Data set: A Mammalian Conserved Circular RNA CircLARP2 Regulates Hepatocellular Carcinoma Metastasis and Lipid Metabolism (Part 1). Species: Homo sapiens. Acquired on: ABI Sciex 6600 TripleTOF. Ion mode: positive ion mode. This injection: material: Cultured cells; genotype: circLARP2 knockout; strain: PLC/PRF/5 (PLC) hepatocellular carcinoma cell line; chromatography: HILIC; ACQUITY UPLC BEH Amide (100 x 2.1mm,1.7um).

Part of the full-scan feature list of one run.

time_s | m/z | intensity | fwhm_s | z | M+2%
61 | 223.141 | 6.9e3 | 11 | - | -
61 | 157.075 | 3.2e3 | 36 | - | -
61 | 285.098 | 5.3e3 | 5 | - | -
61 | 184.072 | 3.0e3 | 5 | - | -
61 | 320.307 | 2.7e3 | 9 | - | -
61 | 96.043 | 1.0e4 | 7 | - | -
61 | 277.105 | 5.1e3 | 11 | - | -
61 | 89.059 | 3.9e3 | 10 | - | -
61 | 704.570 | 3.6e3 | 13 | - | -
61 | 156.139 | 2.8e3 | 11 | - | -
61 | 358.065 | 2.3e3 | 9 | - | -
61 | 245.099 | 2.3e3 | 14 | - | -
62 | 133.086 | 1.5e4 | 14 | - | -
62 | 116.069 | 5.6e3 | 7 | - | -
62 | 257.101 | 3.5e3 | 11 | - | -
62 | 297.102 | 3.4e3 | 7 | - | -
62 | 207.124 | 3.0e3 | 29 | - | -
62 | 359.314 | 2.4e3 | 7 | - | -
62 | 262.130 | 2.3e3 | 7 | - | -
62 | 762.586 | 2.3e3 | 9 | - | -
62 | 784.582 | 2.2e3 | 14 | - | -
63 | 173.073 | 4.0e3 | 14 | - | -
63 | 146.060 | 3.5e3 | 16 | - | -
63 | 253.080 | 2.4e3 | 5 | - | -
63 | 433.285 | 2.3e3 | 12 | - | -
63 | 221.134 | 2.2e3 | 10 | - | -
63 | 279.161 | 2.0e3 | 5 | - | -
63 | 148.040 | 3.6e3 | 5 | - | -
63 | 286.098 | 2.4e3 | 4 | - | -
63 | 85.910 | 2.2e3 | 20 | - | -
64 | 201.157 | 1.5e4 | 11 | 1 | -
64 | 703.572 | 4.7e3 | 9 | - | -
64 | 156.135 | 3.5e3 | 8 | - | -
64 | 219.134 | 3.1e3 | 13 | - | -
64 | 139.111 | 3.0e3 | 11 | - | -
65 | 102.054 | 1.4e4 | 11 | - | -
65 | 184.133 | 1.2e4 | 11 | - | -
65 | 257.104 | 3.7e3 | 8 | - | -
65 | 296.257 | 2.9e3 | 13 | - | -
65 | 261.129 | 1.6e4 | 15 | - | -
